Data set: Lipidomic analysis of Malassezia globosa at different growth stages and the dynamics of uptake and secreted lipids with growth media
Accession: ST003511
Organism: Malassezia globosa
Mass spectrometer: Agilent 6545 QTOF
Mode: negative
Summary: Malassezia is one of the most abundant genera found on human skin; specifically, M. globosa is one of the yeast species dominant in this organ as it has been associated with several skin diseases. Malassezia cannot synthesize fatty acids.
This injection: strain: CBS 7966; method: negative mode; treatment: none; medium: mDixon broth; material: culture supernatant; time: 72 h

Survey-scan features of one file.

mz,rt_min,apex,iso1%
161.004,30.24,1.5e3,-
339.328,30.25,1.2e3,-
220.028,30.25,1.4e3,-
157.872,30.27,1.2e3,-
174.956,30.34,1.1e3,-
179.014,30.35,2.0e3,-
134.877,30.41,1.1e3,-
339.202,30.41,9.8e2,-
152.019,30.42,1.2e3,-
130.041,30.42,9.8e2,-
121.040,30.44,9.3e2,-
155.011,30.49,9.5e2,-
202.019,30.50,1.1e3,-
161.004,30.51,1.4e3,-
160.008,30.52,1.3e3,-
146.963,30.56,1.1e3,-
146.965,30.60,1.0e3,-
223.022,30.60,1.2e3,-
182.921,30.64,1.0e3,-
207.010,30.65,9.6e2,-
127.897,30.73,9.3e2,-
134.009,30.73,1.9e3,-
202.019,30.79,1.2e3,-
176.020,30.81,1.4e3,-
107.025,30.87,1.6e3,-
157.015,30.89,1.0e3,-
